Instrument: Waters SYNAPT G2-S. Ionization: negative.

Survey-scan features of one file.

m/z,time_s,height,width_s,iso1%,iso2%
333.0059,485,4.7e2,7,-,-
448.1763,485,3.3e2,3,-,-
342.8696,485,2.6e2,4,-,-
428.2499,485,3.2e2,4,-,-
1042.5350,485,2.5e2,4,-,-
514.2667,485,2.8e2,4,-,-
192.9294,485,2.7e2,10,-,-
997.4077,485,2.7e2,6,107,-
983.4058,485,2.5e2,3,-,-
159.8933,485,1.8e2,6,-,-
986.4175,486,4.9e2,3,136,-
560.2557,486,4.8e2,4,-,-
833.8908,486,3.7e2,3,128,-
322.9123,486,3.4e2,7,-,-
845.3816,486,2.9e2,5,-,-
900.3908,486,2.5e2,7,-,-
146.9615,487,5.8e2,4,-,-
358.8736,487,3.0e2,10,-,-
814.3905,487,2.5e2,4,-,-
970.4683,487,1.8e2,2,-,-
835.3957,487,1.8e2,2,-,-
292.9871,487,3.8e2,2,-,-
206.9719,487,2.6e2,4,-,-
272.8825,487,1.9e2,7,-,-
409.1955,487,5.1e2,3,-,-
909.9302,487,5.1e2,4,85,-
789.3412,487,3.9e2,2,-,-
347.1338,487,3.4e2,9,-,-
972.4173,487,3.3e2,2,-,-
455.0945,487,3.1e2,9,-,-
363.1891,487,3.1e2,3,-,-
456.1507,487,2.8e2,4,-,-
238.9308,487,2.7e2,5,-,-
101.9410,487,2.0e2,6,-,-
486.1955,487,1.3e2,3,-,-
184.8765,488,3.6e2,4,-,-
448.2184,488,3.0e2,1,-,-
723.3852,488,2.9e2,2,-,-
316.1300,488,2.9e2,2,-,-
920.9243,488,2.6e2,1,109,-
327.1352,488,2.5e2,4,-,-
535.0512,488,2.0e2,1,-,-
512.2690,488,1.9e2,3,-,-
697.3857,488,5.4e2,3,-,-
483.0954,488,4.9e2,8,-,-
513.0691,488,3.6e2,8,-,-
896.0967,488,2.4e2,3,-,-
415.1195,488,2.1e2,2,-,-
306.9183,488,2.0e2,3,-,-
964.3970,488,1.8e2,2,-,-
911.4322,488,1.8e2,3,-,-
86.9764,488,1.8e2,3,-,-
874.1127,488,1.8e2,3,-,-
975.4325,488,5.5e2,2,-,-
332.1167,488,3.9e2,8,-,-
255.2328,488,3.7e2,2,-,-
379.2110,488,3.5e2,3,-,-
162.8931,488,3.2e2,9,-,-
1045.4569,488,3.2e2,2,-,-
888.3870,488,2.2e2,2,-,-
548.7387,488,2.2e2,4,-,-
75.1263,488,2.1e2,2,-,-
158.9787,488,2.0e2,5,-,-
555.3103,489,6.2e2,4,-,-
835.3688,489,4.1e2,3,-,-
275.0580,489,3.2e2,3,-,-
356.0807,489,3.1e2,9,-,-
589.2050,489,2.3e2,4,-,-
487.2549,489,1.8e2,6,-,-
918.3927,489,7.5e2,4,52,-
300.1920,489,4.2e2,5,-,-
300.9027,489,3.0e2,5,-,-
244.8876,489,2.0e2,2,-,-
538.2849,489,1.9e2,3,-,-
406.1899,489,3.5e2,2,-,-
662.1546,489,2.6e2,6,-,-
1028.9968,489,2.3e2,3,-,-
1088.0131,489,2.3e2,5,100,-
499.2876,489,2.0e2,3,-,-
320.8865,489,2.0e2,3,-,-
447.1898,490,7.1e2,4,-,-
655.2487,490,7.0e2,4,43,-
1060.9351,490,6.0e2,3,108,-
628.3997,490,4.0e2,2,-,-
289.8845,490,3.5e2,7,-,-
973.4612,490,2.9e2,5,-,-
940.3728,490,2.2e2,3,-,-
156.8941,490,2.0e2,2,-,-
608.7649,490,6.4e2,2,86,-
455.0971,490,2.9e2,6,-,-
644.2318,490,2.3e2,2,-,-
102.9569,490,2.2e2,3,-,-
249.0365,490,2.2e2,3,-,-
471.2420,491,3.3e2,2,-,-
582.2478,491,2.4e2,5,-,-
655.3739,491,4.3e2,4,-,-
655.7501,491,4.3e2,3,-,-
304.9136,491,3.9e2,2,-,-
619.7549,491,3.9e2,3,-,-
1088.5148,491,3.8e2,4,-,-
